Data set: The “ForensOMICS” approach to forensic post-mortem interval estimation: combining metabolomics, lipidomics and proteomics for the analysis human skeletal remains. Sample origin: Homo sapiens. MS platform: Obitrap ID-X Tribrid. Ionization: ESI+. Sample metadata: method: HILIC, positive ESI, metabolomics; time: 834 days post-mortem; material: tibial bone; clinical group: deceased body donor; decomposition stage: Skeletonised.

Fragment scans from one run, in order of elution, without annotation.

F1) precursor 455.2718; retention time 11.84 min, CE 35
m/e	rel_int
70.0648	796
88.5109	427
111.1918	368
124.1861	387
131.8119	442
161.1419	370
168.4255	364
173.4578	1000
178.6438	478
205.6528	430

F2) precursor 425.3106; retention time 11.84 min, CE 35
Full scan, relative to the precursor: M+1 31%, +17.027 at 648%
m/e	rel_int
68.2651	207
70.8361	197
79.6912	188
90.9761	205
111.7244	203
118.2187	218
120.7034	220
126.3198	288
131.0945	211
173.4568	1000
173.4659	523
177.5552	189
179.4336	210
198.4961	203
218.6358	226
223.5863	196
260.5433	234
311.5133	219

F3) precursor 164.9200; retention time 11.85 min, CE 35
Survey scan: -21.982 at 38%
m/e	rel_int
50.8044	497
51.7155	503
58.7447	435
63.4010	561
66.5446	408
74.0980	544
147.3339	562
147.3441	717
147.3532	762
147.3620	1000
147.3715	682
164.9200	611

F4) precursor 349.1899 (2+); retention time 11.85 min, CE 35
m/e	rel_int
86.0602	654
124.9615	164
160.2342	166
160.6618	167
173.4612	375
201.3318	148
226.1192	162
242.4830	163
264.1560	349
349.1853	1000
359.2166	227
430.2540	376
581.3442	159
584.3270	238

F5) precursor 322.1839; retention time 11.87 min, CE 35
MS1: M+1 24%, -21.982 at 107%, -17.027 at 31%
m/e	rel_int
64.3049	53
71.6651	66
79.8528	61
86.8904	57
113.8078	59
147.3325	56
147.3406	67
147.3508	104
147.3608	108
147.3700	77
147.3973	54
173.4589	129
174.7808	66
291.1027	61
322.1840	1000

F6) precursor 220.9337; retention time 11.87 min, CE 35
m/e	rel_int
57.2974	120
74.6190	158
90.9761	786
102.8852	150
105.4886	135
122.6726	137
143.7171	121
144.4248	170
145.6148	148
159.8463	133
165.5346	128
173.4584	1000

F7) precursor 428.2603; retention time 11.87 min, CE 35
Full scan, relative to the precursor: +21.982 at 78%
m/e	rel_int
66.9571	236
70.0647	562
80.8852	217
109.0676	225
127.0858	409
129.1016	489
155.0806	369
245.1786	198
283.1755	235
428.2607	1000

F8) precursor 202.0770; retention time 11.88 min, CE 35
m/e	rel_int
58.0648	122
86.0959	125
102.0905	50
196.9907	33
202.0769	1000

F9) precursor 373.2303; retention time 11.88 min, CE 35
m/e	rel_int
70.0646	311
122.9948	193
155.9076	190
222.1295	188
295.1734	186
316.8398	198
373.2296	1000

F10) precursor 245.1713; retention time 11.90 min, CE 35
m/e	rel_int
65.9101	400
136.1059	432
179.0119	415
211.1191	499
245.1709	1000

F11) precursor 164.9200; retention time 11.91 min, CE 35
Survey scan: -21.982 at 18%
m/e	rel_int
53.9490	624
59.0488	683
62.9813	814
66.0352	699
148.0751	1000
158.1767	673
164.9199	656

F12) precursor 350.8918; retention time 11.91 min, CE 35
m/e	rel_int
74.0820	495
81.9550	492
90.9762	1000
95.8680	481
96.0724	531
173.9418	511
199.0465	530
261.0780	590
287.0179	553
302.8047	567
